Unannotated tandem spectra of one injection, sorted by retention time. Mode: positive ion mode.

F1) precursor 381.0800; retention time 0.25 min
381.080 999
203.052 493
204.055 27
126.056 21

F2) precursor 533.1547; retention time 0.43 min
362.098 999
191.039 458
272.065 422
353.093 389
263.061 262
200.044 258
281.070 218
321.049 150
279.039 144
363.098 103
182.035 54
344.083 54
242.051 52
209.048 41

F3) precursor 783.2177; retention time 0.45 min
163.059 999
325.114 451
145.049 331
343.120 166
127.037 104
326.116 99
622.021 98
164.064 89
365.105 61

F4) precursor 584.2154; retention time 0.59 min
365.105 999
162.054 226
242.013 159
366.108 146
362.095 108
163.060 65
145.049 49
243.015 41
347.096 41

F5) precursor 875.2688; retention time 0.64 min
362.097 999
363.097 100
254.099 51
353.095 48

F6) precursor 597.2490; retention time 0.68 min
175.122 999
237.124 676
365.107 512
148.111 462
255.133 268
176.127 174
219.112 170
176.107 123
238.126 109
254.100 107
321.047 63
149.113 60
366.107 50
256.134 45
261.028 45
255.100 45
158.098 42

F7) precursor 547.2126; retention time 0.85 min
188.070 999
205.097 264
365.106 222
146.060 140
189.072 125
159.092 47

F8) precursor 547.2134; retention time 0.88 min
188.070 999
365.105 261
205.096 182
146.060 130
189.074 117

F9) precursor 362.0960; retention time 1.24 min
91.039 999
85.028 887
145.047 841
163.058 584
102.091 510
105.033 427
127.038 406
360.206 373
109.027 319

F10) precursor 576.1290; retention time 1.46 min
254.033 999
415.080 732
397.072 438
210.043 419
236.022 376
272.042 296
228.052 295
345.112 261
327.102 237
192.033 230
255.034 156
218.012 155
416.087 125
105.034 93
328.107 91
371.090 90
358.059 86
180.064 77
398.075 76
353.075 57
309.088 55
211.049 52

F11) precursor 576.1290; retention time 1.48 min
254.033 999
415.081 818
236.023 497
210.043 333
397.071 323
228.054 277
272.043 261
192.034 229
327.102 227
345.113 210
218.014 162
416.084 132
371.093 128
255.036 122
105.033 88
398.076 87
180.065 66
174.022 62
353.081 57
372.093 50
358.061 50
211.048 47

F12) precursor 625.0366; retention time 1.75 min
622.029 999
623.032 185
540.007 109
477.989 42

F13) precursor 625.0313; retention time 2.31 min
622.029 999
623.031 180
540.006 101
477.989 41
558.015 40

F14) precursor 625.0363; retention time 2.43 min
622.029 999
623.032 173
540.006 106
477.989 42
558.018 40

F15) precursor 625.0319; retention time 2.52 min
622.029 999
623.032 174
540.006 122
477.989 45
558.017 40

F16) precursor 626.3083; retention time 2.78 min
623.032 999
624.035 329
541.010 115
384.271 115
559.020 54
622.023 49
241.082 42

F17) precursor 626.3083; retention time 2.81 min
623.031 999
624.034 281
541.011 117
622.029 65
384.273 52
559.018 45

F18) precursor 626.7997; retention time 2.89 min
624.033 999
623.031 521
385.256 193
625.040 119
541.007 110
513.313 70
542.010 70
368.227 60
175.118 58
415.971 48
241.085 48
183.149 45
369.129 41

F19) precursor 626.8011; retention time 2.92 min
624.035 999
623.032 520
625.035 104
385.254 95
542.013 84
541.010 80
478.989 53
477.986 49
101.068 45
539.997 45

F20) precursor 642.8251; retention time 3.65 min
302.135 999
303.137 183
155.080 157
205.082 97
528.280 84
127.086 61
629.328 60
70.066 59
640.295 52
269.120 46
241.132 45

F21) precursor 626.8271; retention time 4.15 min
624.033 999
623.032 424
217.132 177
326.170 148
625.038 127
245.128 120
584.805 103
227.101 102
269.149 97
541.000 90
542.009 87
120.078 72
143.118 72
198.109 68
188.092 67
249.120 66
297.142 65
585.319 64
223.145 63
204.135 61
221.129 61
115.084 60

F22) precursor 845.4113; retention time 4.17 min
845.411 999
183.149 861
415.234 647
211.144 498
416.236 193
318.181 168
205.097 165
188.070 126
743.364 106
268.165 105
743.866 89
184.151 85
212.145 82
546.274 72
729.369 69
70.065 64
484.240 63
814.358 54
355.198 49
729.871 49
686.822 48
744.369 46

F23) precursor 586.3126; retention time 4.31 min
120.079 999
219.148 773
247.142 386
217.134 344
227.104 309
169.096 242
199.108 210
245.129 167
326.169 160
121.083 155
555.800 151
141.101 149
570.802 146
129.099 126
220.153 112
186.122 110
318.185 82
556.296 82
316.167 75
70.067 73
374.174 57
240.129 55

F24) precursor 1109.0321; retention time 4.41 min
415.235 999
212.103 550
1109.033 483
211.144 349
951.461 328
950.963 314
183.149 310
416.237 249
951.965 230
316.150 139
422.236 138
527.246 127
546.271 116
184.106 109
318.181 98
845.414 98
952.468 98
309.157 96
413.202 90
86.094 87
737.381 85
213.107 82

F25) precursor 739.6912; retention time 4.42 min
188.070 999
205.097 423
212.103 371
183.148 341
415.233 180
86.095 159
211.142 145
146.060 141
316.152 119
189.073 114
309.154 105
416.233 96
318.181 95
203.066 87
159.091 84
129.103 73
184.106 73
206.099 66
310.159 65
422.240 62
240.134 61
167.081 57

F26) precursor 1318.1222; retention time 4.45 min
1318.125 999
718.344 382
415.234 317
605.257 260
719.343 246
690.350 189
587.249 137
534.220 130
606.266 98
929.429 97
700.326 96
365.099 92
562.271 79
1215.570 79
211.145 77
930.455 75
350.135 73
416.235 70
318.190 69
1309.628 68
419.205 61
490.228 58

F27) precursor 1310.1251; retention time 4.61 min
1310.126 999
415.234 383
718.340 358
605.256 179
719.344 121
690.344 111
416.237 105
211.144 97
546.273 78
606.262 66
700.333 61
534.220 56
183.147 53
647.309 52
691.349 49
929.439 43
1207.577 42
1208.086 42
318.179 41
256.128 40
1103.014 38
1102.521 38

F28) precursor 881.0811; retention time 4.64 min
415.236 999
188.070 750
205.098 679
183.149 672
211.143 465
718.336 442
881.082 307
318.182 285
212.102 280
416.240 278
719.340 248
534.215 244
690.349 196
169.095 192
256.128 185
605.262 176
238.119 161
159.092 158
70.064 157
141.100 116
268.164 115
647.309 111

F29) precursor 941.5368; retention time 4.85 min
292.128 999
941.538 882
421.172 788
136.074 596
181.096 336
441.306 317
169.134 219
275.103 206
231.170 202
197.128 199
211.143 190
730.953 188
258.108 186
730.377 183
422.176 181
825.951 169
293.132 168
731.455 161
615.871 151
826.455 150
617.294 141
183.149 134

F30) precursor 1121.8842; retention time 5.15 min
730.953 999
310.214 909
197.128 906
441.307 864
731.457 849
231.170 787
136.075 739
169.133 737
1008.545 726
1008.880 723
213.160 629
292.130 602
1094.671 568
1009.215 564
185.164 539
421.172 529
120.080 523
743.745 484
744.080 480
258.109 475
211.144 468
615.872 465

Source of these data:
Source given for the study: food metagenome
Acquired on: maXis
Extract: ethanol
Method: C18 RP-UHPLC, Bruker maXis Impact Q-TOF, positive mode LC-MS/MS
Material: food and beverage
Data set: Global Foodomics dataset 3500
Tags: food
MassIVE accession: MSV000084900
